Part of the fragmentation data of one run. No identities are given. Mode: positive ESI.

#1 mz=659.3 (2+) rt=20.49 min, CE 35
(324.6,32);(325.6,6);(486.3,27);(487.6,14);(569.2,12);(650.4,5);(652.1,26);(653.1,20);(814.1,95);(815.1,100);(816.2,7)

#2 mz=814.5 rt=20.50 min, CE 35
(635.1,8);(653.1,5);(754.6,25);(755.2,100);(756.2,15)

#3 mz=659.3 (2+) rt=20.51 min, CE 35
(324.6,26);(486.3,26);(487.5,6);(568.7,9);(649.9,5);(652.2,23);(653.1,10);(659.0,6);(814.1,100);(815.1,63)

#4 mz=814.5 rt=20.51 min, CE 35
(634.1,7);(652.0,5);(754.2,100);(755.2,19);(814.2,22)

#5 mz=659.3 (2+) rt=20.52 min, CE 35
(324.6,27);(325.7,5);(485.8,7);(486.5,27);(487.6,12);(569.2,14);(652.1,24);(653.2,21);(814.1,91);(815.1,100);(816.1,6)

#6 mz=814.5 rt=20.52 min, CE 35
(635.1,7);(755.1,100);(756.1,13)

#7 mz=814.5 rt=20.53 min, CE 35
(634.0,7);(652.1,4);(754.1,100);(755.1,21);(814.1,19)

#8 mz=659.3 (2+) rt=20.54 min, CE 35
(324.6,23);(486.2,23);(487.2,5);(569.0,7);(650.4,5);(652.1,25);(653.1,10);(659.0,9);(814.0,100);(815.2,54)

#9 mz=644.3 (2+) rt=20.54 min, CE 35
(302.7,5);(308.0,13);(325.0,7);(382.7,26);(451.8,10);(463.1,14);(468.6,6);(497.9,7);(515.8,25);(607.9,7);(611.9,23);(625.9,3);(627.1,41);(628.2,7);(643.9,100);(814.3,35);(815.2,7)

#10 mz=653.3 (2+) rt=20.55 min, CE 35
(294.7,7);(456.6,7);(473.1,6);(592.2,32);(593.2,100);(594.2,14);(653.1,92);(669.9,15);(814.1,5);(815.1,5);(831.9,65);(832.9,10)

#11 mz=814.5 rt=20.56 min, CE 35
(634.0,7);(652.1,4);(754.1,100);(755.2,21);(814.1,19)

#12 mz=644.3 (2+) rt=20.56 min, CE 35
(294.6,7);(433.1,5);(436.6,25);(456.5,14);(457.7,6);(488.0,4);(554.5,7);(591.9,5);(593.1,10);(603.8,6);(618.4,5);(619.6,6);(626.1,14);(630.0,4);(814.1,53);(815.1,100);(1269.9,7)

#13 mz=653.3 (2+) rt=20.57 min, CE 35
(473.0,6);(592.1,49);(593.1,100);(653.1,68);(814.1,6);(832.0,17)

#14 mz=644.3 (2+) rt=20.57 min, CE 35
(294.7,13);(382.7,9);(436.6,62);(456.4,16);(457.4,6);(554.2,7);(592.3,7);(593.2,6);(604.5,24);(653.1,4);(814.1,53);(815.2,100);(816.2,14);(1270.2,18)

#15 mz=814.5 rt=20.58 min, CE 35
(634.0,7);(754.1,100);(755.2,21)

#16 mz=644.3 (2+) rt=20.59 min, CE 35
(294.7,14);(436.6,9);(456.2,17);(457.4,12);(554.5,7);(592.2,13);(593.2,7);(644.0,6);(814.1,65);(815.2,100)

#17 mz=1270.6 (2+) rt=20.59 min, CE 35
(1090.2,5);(1108.3,4);(1210.3,100);(1211.4,14)

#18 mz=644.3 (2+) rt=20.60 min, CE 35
(294.6,14);(324.6,5);(382.7,5);(436.6,22);(456.0,9);(456.6,11);(457.5,5);(554.4,10);(592.2,7);(593.2,9);(604.3,9);(814.1,56);(815.1,100);(816.2,7);(1270.3,11)

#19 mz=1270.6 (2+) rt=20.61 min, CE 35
(1090.2,4);(1108.2,4);(1210.2,100);(1211.3,13)

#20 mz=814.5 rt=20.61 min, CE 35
(634.0,8);(754.1,100);(755.2,22);(814.1,20)

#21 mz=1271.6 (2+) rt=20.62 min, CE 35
(592.1,4);(1090.2,5);(1091.3,4);(1108.2,5);(1210.3,100);(1211.3,94);(1212.4,9)

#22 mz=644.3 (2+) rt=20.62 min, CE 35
(294.7,18);(324.6,6);(456.5,15);(553.9,13);(592.3,7);(593.4,12);(814.1,62);(815.1,100)

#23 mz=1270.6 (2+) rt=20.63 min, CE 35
(1090.2,5);(1108.2,4);(1210.3,100);(1211.3,11)

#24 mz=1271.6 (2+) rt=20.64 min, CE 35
(1090.2,4);(1109.2,4);(1210.3,78);(1211.3,100);(1212.4,10)

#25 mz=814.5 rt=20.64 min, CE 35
(634.0,8);(754.2,100);(755.3,20);(814.1,20)

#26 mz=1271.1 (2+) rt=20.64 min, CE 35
(1090.2,5);(1210.3,100);(1211.2,45)

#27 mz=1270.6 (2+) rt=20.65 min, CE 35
(1090.2,4);(1108.2,5);(1210.3,100);(1211.4,8)

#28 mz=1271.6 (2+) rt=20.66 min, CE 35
(1090.2,5);(1091.2,5);(1109.2,4);(1210.5,100);(1211.3,92);(1212.4,14)

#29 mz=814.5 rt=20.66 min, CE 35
(634.0,7);(754.2,100);(755.2,17);(814.1,19)

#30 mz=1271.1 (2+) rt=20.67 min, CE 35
(592.1,4);(1090.2,4);(1108.2,4);(1210.3,100);(1211.3,48)

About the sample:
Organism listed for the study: Solanum lycopersicum
Instrument: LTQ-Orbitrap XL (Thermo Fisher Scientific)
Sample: tissue: fruit; cultivar: Micro-Tom; dev stage: stage 3 fruit
Data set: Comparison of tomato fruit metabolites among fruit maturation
